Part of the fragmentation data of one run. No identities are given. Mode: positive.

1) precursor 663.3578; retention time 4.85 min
133.082/100
89.057/87
481.246/72
569.296/68
525.271/63
613.321/48
437.222/39
177.107/35
393.196/33
661.334/29
657.346/28
349.173/25
526.272/22
305.147/20
570.299/19
661.837/19
87.042/18
614.324/15
261.122/12
661.590/12
660.333/12
144.073/12

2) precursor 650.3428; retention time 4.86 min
650.337/100
648.331/75
647.997/66
133.081/66
89.058/54
569.296/44
525.272/43
648.663/37
481.246/36
613.321/33
437.223/25
177.106/25
393.199/20
349.171/18
87.042/14
526.277/13
570.299/12
305.147/11
614.323/9
482.251/9
633.323/8
131.066/8

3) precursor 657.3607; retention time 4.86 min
133.082/100
89.058/65
569.297/40
525.272/40
481.246/39
177.107/39
437.222/33
613.322/28
393.197/21
87.042/18
633.654/18
640.649/17
640.981/16
305.148/16
635.325/14
633.319/13
349.172/12
523.152/11
277.086/11
570.297/11
111.041/11
541.161/10

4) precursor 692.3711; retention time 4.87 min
133.082/100
89.058/64
569.296/48
613.322/41
525.272/39
481.247/38
177.107/35
437.221/30
657.343/27
393.197/23
349.172/19
570.299/15
87.042/15
144.074/15
526.272/13
658.352/10
305.147/10
614.326/10
233.061/9
655.325/9
375.189/9
221.131/9

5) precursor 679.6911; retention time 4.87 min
679.687/100
677.346/76
133.082/75
677.680/69
89.058/54
569.297/50
525.272/50
678.016/43
481.246/41
613.321/41
177.106/30
437.222/28
657.346/27
393.199/27
349.171/20
87.042/15
305.146/14
482.251/11
614.326/11
570.296/10
658.355/10
233.064/9

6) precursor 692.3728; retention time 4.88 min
133.082/100
89.058/65
569.297/56
525.272/53
481.247/47
613.321/47
437.222/37
657.349/34
393.198/34
177.107/32
349.170/23
526.274/15
87.042/14
482.253/13
570.301/12
658.350/12
144.074/12
305.149/11
614.323/10
277.086/10
131.066/9
166.083/9

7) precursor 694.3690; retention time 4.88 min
694.362/100
133.082/78
692.355/57
692.023/52
525.271/48
569.295/46
613.323/43
89.057/43
481.247/42
692.691/38
437.223/30
393.197/27
657.347/26
177.106/25
349.172/16
614.324/14
570.302/14
144.073/11
305.147/10
482.251/10
692.863/9
526.273/9

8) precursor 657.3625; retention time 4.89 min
133.082/100
89.058/75
525.273/48
177.107/43
481.245/38
569.297/37
613.320/31
437.221/25
349.171/24
393.197/22
633.317/20
640.647/20
87.042/19
640.983/19
633.659/17
523.150/15
277.087/15
570.299/15
233.063/14
131.066/14
305.147/12
541.158/12

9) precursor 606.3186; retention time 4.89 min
606.313/100
604.308/66
603.973/62
133.082/61
89.057/46
525.273/42
604.642/38
569.296/35
437.220/31
481.247/28
349.173/23
177.108/15
393.198/15
482.251/13
570.298/12
166.085/10
261.122/10
526.278/10
120.078/9
144.075/8
111.040/7
155.065/7

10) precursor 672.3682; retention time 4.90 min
133.082/100
89.058/62
525.271/39
481.247/34
437.221/31
177.107/31
569.295/30
613.320/29
657.347/19
349.171/17
87.042/17
393.198/16
648.332/13
305.149/13
144.074/13
655.333/12
655.652/11
650.338/10
570.301/9
670.851/9
526.279/9
233.063/9

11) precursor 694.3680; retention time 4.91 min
133.082/100
89.058/76
694.363/75
569.297/51
525.275/47
481.248/42
692.358/41
692.027/39
177.107/37
437.223/36
613.324/34
657.349/34
393.196/29
349.173/25
692.690/24
87.042/18
614.323/16
305.149/15
482.253/13
261.125/11
233.060/11
131.068/10

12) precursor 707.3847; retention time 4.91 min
133.082/100
705.360/74
705.864/58
89.057/57
613.322/51
569.301/51
525.272/49
481.248/49
437.221/39
177.107/38
657.347/38
393.197/28
349.172/24
705.619/21
704.612/18
701.371/18
87.043/17
570.302/17
614.326/16
305.147/15
526.278/15
704.354/15

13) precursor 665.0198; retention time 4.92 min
665.014/100
133.082/98
663.007/84
89.058/82
662.672/75
663.341/54
569.300/51
525.272/48
177.107/35
437.223/32
481.248/31
613.327/23
662.341/20
657.350/19
87.043/18
662.091/16
393.194/16
661.838/15
305.149/14
349.172/14
570.312/11
287.138/11

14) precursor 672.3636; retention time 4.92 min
133.082/100
89.058/75
569.298/49
481.248/45
525.270/43
177.106/41
613.326/38
437.221/37
393.197/24
305.149/23
349.175/22
657.350/20
87.041/19
670.344/17
526.278/17
655.320/16
650.002/16
277.087/15
221.132/13
655.990/13
670.850/13
113.057/12

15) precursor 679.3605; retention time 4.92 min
133.083/100
677.347/86
89.058/59
569.299/56
677.685/55
481.246/50
525.271/50
177.107/35
613.323/34
437.225/30
393.197/25
349.176/24
657.348/24
305.146/18
87.043/17
261.125/13
614.327/12
570.300/12
111.041/12
137.055/12
115.072/11
131.066/11

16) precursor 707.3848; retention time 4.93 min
133.082/100
89.058/64
705.361/59
569.300/56
705.865/50
177.107/48
525.275/46
613.327/41
481.249/41
657.348/28
437.224/28
393.196/28
704.356/24
705.618/20
87.042/18
704.859/17
349.173/14
570.304/14
482.255/14
305.145/13
701.372/13
614.325/13

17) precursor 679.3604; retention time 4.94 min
679.353/100
133.082/66
677.352/63
677.682/61
89.058/51
569.298/49
613.325/45
525.271/44
481.247/43
177.106/32
393.200/27
657.346/25
437.221/21
349.175/16
87.042/14
115.073/13
305.147/11
166.085/10
614.328/10
482.249/10
221.133/9
570.301/9

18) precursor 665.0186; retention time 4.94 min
665.016/100
133.082/79
662.673/77
663.008/65
663.344/49
89.057/40
437.227/31
481.250/31
177.108/26
613.324/25
525.273/25
569.300/21
393.199/18
349.173/17
482.252/13
144.073/11
657.351/11
87.041/10
570.297/10
614.328/10
661.843/10
131.068/10

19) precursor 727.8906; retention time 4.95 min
133.082/100
89.057/75
569.299/42
481.250/42
525.274/39
437.222/37
177.106/34
657.352/31
726.372/30
87.042/29
613.319/26
701.367/22
724.366/21
349.170/17
725.357/16
144.072/15
393.200/15
724.870/15
95.047/14
131.068/12
277.089/12
482.253/11

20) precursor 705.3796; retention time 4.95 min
133.083/100
89.058/57
525.275/51
177.107/45
569.297/44
613.322/43
481.248/39
657.346/30
393.201/29
437.224/27
87.042/25
349.175/20
305.148/19
702.364/17
144.072/17
643.991/16
526.278/15
701.369/15
277.087/14
221.136/13
137.057/13
703.856/13

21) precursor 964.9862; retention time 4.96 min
228.128/100
200.134/78
133.083/52
341.209/50
428.240/32
964.989/30
648.293/29
933.417/28
333.179/28
329.172/26
177.107/25
963.180/25
89.058/23
669.373/22
556.294/22
538.288/21
962.510/20
818.402/18
962.848/18
569.298/15
216.090/14
481.249/14

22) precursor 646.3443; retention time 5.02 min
89.058/100
133.083/76
643.318/59
613.325/57
525.276/49
177.107/48
644.325/39
481.248/38
643.823/35
569.297/33
437.221/32
349.175/32
233.059/30
393.201/24
277.088/23
115.071/22
527.187/22
411.205/22
154.929/21
177.944/18
305.148/18
95.047/17

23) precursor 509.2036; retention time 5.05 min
411.239/100
412.243/28
429.249/27
430.252/12
413.247/5
507.308/2
431.254/1
372.241/1
399.033/1
390.023/1
409.220/1
373.253/1

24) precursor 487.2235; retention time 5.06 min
371.248/100
353.238/35
372.252/29
335.227/12
354.239/7
428.839/7
410.830/6
245.147/6
159.113/5
371.204/5
369.232/5
446.849/4
484.240/4
283.195/4
229.152/4
349.164/4
145.100/3
350.870/3
207.132/3
429.834/3
351.172/3
199.143/3

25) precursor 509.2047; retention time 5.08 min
411.239/100
429.252/39
412.242/34
100.073/8
430.252/8
506.256/5
413.247/5
507.302/5
506.760/4
414.258/4
371.242/4
490.286/3

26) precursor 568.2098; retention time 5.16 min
527.185/100
429.220/41
411.210/38
447.230/37
528.187/28
545.194/27
509.174/24
393.201/18
430.224/12
491.164/12
412.213/11
448.234/10
355.253/9
465.239/9
510.179/8
546.197/8
529.184/7
394.199/3
547.194/3
492.164/3
466.240/2
431.226/2

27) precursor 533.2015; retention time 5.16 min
142.935/100
417.226/26
533.203/16
413.253/10
435.236/8
415.230/6
418.230/6
415.308/6
144.931/5
355.254/5
399.222/3
436.244/3
414.258/3
531.182/2
447.223/2
397.217/2
337.244/2
416.210/2
142.900/2
433.228/1
419.237/1
159.115/1

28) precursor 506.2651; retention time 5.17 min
355.254/100
413.255/53
356.257/33
373.264/25
374.271/8
213.160/7
337.244/5
411.239/5
245.150/4
227.175/4
357.259/4
481.229/3
273.176/3
313.203/3
145.098/3
247.161/3
255.204/3
319.235/3
261.179/3
161.127/3
173.128/2
241.190/2

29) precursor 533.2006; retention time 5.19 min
142.935/100
483.249/29
465.240/23
447.230/17
417.227/17
533.202/16
435.239/9
413.254/9
429.214/8
484.257/8
418.233/7
355.255/7
415.234/6
144.934/6
466.237/6
531.189/6
448.229/4
530.334/4
411.212/4
445.214/3
413.211/3
414.264/3

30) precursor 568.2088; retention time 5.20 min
527.183/100
429.219/52
411.209/50
545.195/39
447.229/32
509.175/31
528.189/24
393.199/22
430.224/17
412.214/16
491.166/13
510.177/12
448.234/10
546.196/10
529.185/8
394.204/7
465.238/7
355.254/7
492.170/5
525.171/5
445.216/4
413.212/4

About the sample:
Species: Mus musculus
Acquired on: maXis
Preparation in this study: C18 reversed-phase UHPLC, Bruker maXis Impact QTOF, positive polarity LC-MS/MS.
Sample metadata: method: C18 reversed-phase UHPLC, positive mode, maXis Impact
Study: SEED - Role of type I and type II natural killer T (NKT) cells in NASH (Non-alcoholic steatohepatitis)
